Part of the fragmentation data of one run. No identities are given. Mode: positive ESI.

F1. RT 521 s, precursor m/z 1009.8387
184.073:13 306.279:1 308.294:13 310.311:1 587.537:8 726.542:2 815.695:100 992.794:16 1009.825:2

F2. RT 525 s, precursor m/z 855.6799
146.982:1 184.073:20 504.348:1 661.613:3 683.596:7 714.645:12 807.587:13 817.715:2 818.718:1 837.698:1 839.702:2 840.694:2 844.677:100 845.680:7 855.673:71

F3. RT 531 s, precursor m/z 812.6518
184.074:2 252.269:1 264.269:16 282.279:3 339.289:1 390.276:5 392.292:6 393.337:1 395.351:2 418.307:1 421.367:17 423.381:15 444.334:2 474.370:1 520.438:1 521.453:2 522.457:3 523.464:4 539.465:1 544.371:1 546.390:1 549.483:2 550.488:2 551.493:3 602.623:1 614.621:8 616.639:1 627.531:1 632.631:29 650.642:5 671.631:11 777.688:2 794.682:66 795.700:2 810.059:1 812.661:100

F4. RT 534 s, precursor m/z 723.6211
59.063:25 323.225:56 341.235:7 341.305:2 379.250:7 397.267:4 423.340:2 424.349:2 426.356:1 603.508:2 604.531:2 607.494:3 663.520:74 706.497:8 721.226:1 723.617:100

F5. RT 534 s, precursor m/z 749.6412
59.063:14 184.073:5 185.077:1 264.267:1 323.222:1 521.450:1 522.473:1 550.492:1 607.568:3 608.567:1 609.574:1 632.631:2 634.597:3 648.530:1 648.561:1 749.633:100

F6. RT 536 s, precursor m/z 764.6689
83.087:1 100.113:21 140.073:1 184.072:7 185.077:2 185.094:1 186.076:2 264.264:1 310.308:3 311.311:3 339.291:3 340.302:2 396.326:1 421.246:1 465.356:1 491.384:3 493.386:1 493.396:2 575.497:1 579.496:1 623.486:3 623.515:1 647.705:1 704.524:1 706.510:1 747.492:1 747.551:3 747.582:1 747.656:1 762.178:1 762.217:1 764.671:100

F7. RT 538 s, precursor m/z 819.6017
116.968:5 184.074:19 185.077:4 186.078:2 195.037:100 634.582:5 761.582:5

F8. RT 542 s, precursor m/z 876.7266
59.062:1 184.073:1 311.256:1 339.293:1 545.444:1 547.471:10 549.481:1 559.469:11 561.485:4 563.502:1 573.486:7 575.502:29 577.446:10 577.510:1 579.461:4 585.486:4 587.501:19 589.515:2 601.518:2 603.461:4 603.529:1 605.475:24 631.489:2 633.500:1 689.640:4 690.641:6 691.649:39 818.658:3 818.717:1 823.711:4 827.678:1 841.726:63 858.715:1 859.709:4 870.691:2 876.733:100

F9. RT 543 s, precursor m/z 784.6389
184.072:7 252.267:1 264.268:17 282.280:1 323.223:2 390.280:2 393.332:2 395.356:5 487.384:2 489.390:3 513.397:4 517.426:4 519.439:5 545.453:3 547.454:4 551.503:7 571.475:3 573.484:7 575.506:3 586.587:7 588.609:2 599.494:3 601.513:5 604.599:28 622.599:3 622.617:3 643.598:2 664.522:4 664.552:2 702.562:1 724.503:2 724.539:18 725.496:4 766.645:70 767.624:6 784.645:100

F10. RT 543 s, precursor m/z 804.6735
88.077:1 184.072:13 185.075:1 505.372:1 533.419:2 547.476:11 550.472:1 550.500:1 573.485:24 575.496:4 601.514:9 603.532:1 619.565:1 624.624:1 641.624:1 663.620:5 689.641:14 746.602:2 787.630:2 787.659:1 802.099:1 804.678:100

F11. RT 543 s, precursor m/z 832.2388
184.073:6 221.084:1 281.050:2 355.070:7 429.090:1 503.102:1 689.638:11 690.644:100 691.648:67 832.236:28

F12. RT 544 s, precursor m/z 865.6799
311.258:3 312.261:2 313.275:3 314.278:1 339.289:2 340.292:2 547.468:21 548.473:40 549.484:18 550.489:33 551.496:2 565.477:4 566.483:6 573.483:10 574.486:21 575.501:50 576.504:100 577.505:4 578.520:7 591.496:5 592.493:15 593.506:5 594.514:9 601.514:2 602.519:3 604.533:3 611.460:1 620.528:2 682.645:8 806.632:22 812.716:3 829.732:1 830.726:88 848.740:51 862.927:1

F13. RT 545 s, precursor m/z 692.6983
59.063:13 184.075:1 239.236:1 328.965:1 393.250:1 395.320:1 575.665:1 577.516:50 577.559:1 634.634:2 634.654:3 675.493:1 692.700:100

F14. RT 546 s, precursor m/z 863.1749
184.072:24 185.075:6 545.454:13 547.471:27 548.473:8 549.487:71 550.491:13 563.458:23 563.483:9 564.465:12 565.476:8 571.474:10 573.490:29 574.490:8 575.503:60 576.497:9 577.513:12 589.481:56 590.484:20 591.495:65 592.497:9 603.533:19 617.519:18 689.639:10 712.632:6 810.686:5 827.715:54 828.710:16 830.715:7 844.681:11 845.716:15 852.644:61 853.645:43 853.692:13 859.706:13 863.176:100

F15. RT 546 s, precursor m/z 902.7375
184.074:12 573.491:4 575.510:1 585.491:4 587.503:3 599.506:1 601.516:5 603.460:4 605.474:4 608.466:2 613.508:1 631.490:4 717.671:11 844.676:100 867.740:35 872.700:8 885.738:2 885.765:1 902.744:70

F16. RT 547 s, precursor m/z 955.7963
59.063:3 59.068:1 124.998:1 184.073:16 504.340:4 505.325:1 505.352:3 587.345:1 590.452:2 689.647:2 690.636:2 690.662:2 727.984:3 728.519:2 760.591:1 761.586:54 761.651:4 771.055:3 836.570:1 836.605:8 872.700:18 873.648:1 873.707:54 873.759:7 894.674:4 895.623:3 895.691:62 896.704:2 897.713:63 920.777:3 937.811:5 955.790:100

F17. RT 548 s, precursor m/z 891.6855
337.276:1 339.283:2 340.293:1 504.342:7 573.486:11 574.487:20 575.500:15 576.504:28 577.512:2 578.511:1 590.449:7 591.486:4 592.493:4 593.509:1 594.513:2 600.497:2 601.515:11 602.518:22 603.535:2 604.536:4 617.512:2 618.514:4 619.515:3 620.495:2 620.525:3 689.645:4 707.499:4 750.552:2 824.538:1 838.729:3 851.582:1 856.743:74 872.705:5 873.712:2 874.755:20 891.683:100

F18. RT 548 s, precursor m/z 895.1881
146.982:12 184.073:7 689.641:23 690.646:8 711.625:74 712.626:31 835.612:100 836.618:50 872.708:7 873.703:9 874.717:4 892.824:4 895.192:27

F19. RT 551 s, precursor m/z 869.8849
184.073:58 575.502:4 587.462:5 613.473:4 615.494:5 686.608:6 689.697:8 807.592:7 810.601:15 835.615:6 843.725:7 844.676:66 845.674:13 847.701:4 848.706:5 851.754:32 865.704:11 866.658:100 866.918:6 867.664:25

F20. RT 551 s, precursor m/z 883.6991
184.073:12 689.641:2 711.624:7 835.616:13 872.706:100 873.706:6 874.713:1 883.698:19

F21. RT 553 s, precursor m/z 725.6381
59.063:16 100.116:1 422.330:1 423.340:2 424.346:4 425.351:3 426.357:3 562.508:1 604.542:1 605.538:3 606.547:6 627.535:2 665.568:1 682.475:2 690.642:1 707.701:2 723.289:1 725.638:100

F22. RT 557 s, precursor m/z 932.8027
184.073:7 185.078:2 599.502:2 603.532:4 615.499:6 873.708:13 874.715:100 879.748:1 881.758:4 897.753:4

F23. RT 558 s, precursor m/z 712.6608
59.063:2 265.254:2 266.255:3 267.264:2 409.332:6 410.334:17 411.342:33 412.349:47 413.353:35 437.363:25 438.364:59 439.369:63 440.379:3 441.383:3 466.403:1 467.398:3 523.468:1 551.487:4 577.518:10 578.519:39 579.524:100 593.547:1 605.547:3 606.551:4 607.554:23 695.605:2

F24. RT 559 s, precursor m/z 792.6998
83.087:1 100.113:12 184.074:3 264.271:3 282.286:1 493.381:3 495.488:1 504.325:1 504.343:1 518.494:1 549.480:1 563.497:1 577.501:1 590.462:2 591.459:2 603.544:2 605.552:3 606.546:7 607.556:24 607.602:1 612.612:2 635.596:1 641.639:2 651.531:7 651.676:1 732.551:1 734.569:10 756.633:1 757.699:1 762.543:2 775.588:1 775.616:2 775.725:2 790.137:1 790.149:1 792.698:100

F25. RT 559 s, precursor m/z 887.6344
116.968:2 184.073:11 185.076:3 195.035:51 277.219:5 278.220:2 549.494:2 570.476:2 573.488:8 574.489:11 575.499:15 576.502:28 578.525:4 587.468:12 588.467:25 589.481:12 590.486:19 592.502:4 596.478:2 598.489:4 600.506:3 601.522:6 602.521:14 604.541:6 613.484:10 614.487:23 615.500:10 616.505:28 702.639:2 829.703:2 852.713:17 867.703:7 869.719:3 870.722:100 880.669:3 887.626:14

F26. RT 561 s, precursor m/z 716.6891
59.062:34 339.289:22 341.306:3 378.273:5 397.365:13 412.345:2 459.351:3 575.508:8 575.534:3 578.526:7 606.546:2 609.228:2 609.268:3 639.314:2 661.600:14 699.593:3 714.848:2 716.683:100

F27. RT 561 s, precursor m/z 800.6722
184.072:2 252.265:2 264.268:12 282.277:2 356.357:1 503.406:4 503.438:1 505.421:6 519.434:1 529.419:4 533.453:1 543.436:2 545.458:3 547.482:1 557.448:2 561.484:6 573.487:4 585.487:3 590.585:3 599.499:3 599.518:1 601.513:1 602.584:23 604.593:2 604.615:2 620.594:27 638.595:2 638.628:3 659.595:5 661.622:1 685.598:1 740.479:2 740.644:2 782.646:75 783.638:5 800.662:100

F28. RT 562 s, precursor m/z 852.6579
116.968:3 195.035:69 313.276:3 466.324:10 535.468:34 537.473:2 547.474:5 549.477:13 550.489:11 551.499:39 552.471:4 553.464:4 561.484:48 563.500:32 564.500:4 565.513:5 567.498:3 575.498:6 577.512:100 578.488:15 579.476:35 580.505:8 581.499:9 591.532:8 592.502:3 607.518:5 658.639:10 689.644:3 711.627:10 793.585:5 809.602:5 814.680:3 815.709:4 817.724:28 835.738:25 852.653:88

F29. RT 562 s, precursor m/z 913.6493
116.969:4 184.071:2 195.036:75 277.216:5 575.506:3 576.505:7 592.515:4 595.470:2 596.482:3 599.503:7 600.509:14 601.514:14 602.523:30 603.533:3 604.530:7 613.481:22 614.485:47 615.500:18 616.497:28 617.512:3 618.513:5 640.504:3 641.512:2 715.714:6 733.727:3 797.622:4 826.572:9 838.700:3 853.613:3 854.608:3 878.724:25 878.772:3 895.724:4 895.769:25 896.737:100 913.654:92

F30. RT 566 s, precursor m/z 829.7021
59.063:13 184.073:6 264.269:1 265.273:1 602.528:1 630.612:1 631.616:4 632.631:1 633.634:1 648.627:1 649.629:5 667.643:1 688.626:2 769.517:1 794.676:2 811.684:14 812.622:1 812.654:1 812.684:1 812.707:1 827.031:1 827.106:1 829.699:100

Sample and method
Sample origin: Mus musculus
Method: QTOF positive mode
Strain: BTBR
Treatment: control diet
Material: sciatic nerve
Time: 36 weeks of age
Genotype: wild type
Project: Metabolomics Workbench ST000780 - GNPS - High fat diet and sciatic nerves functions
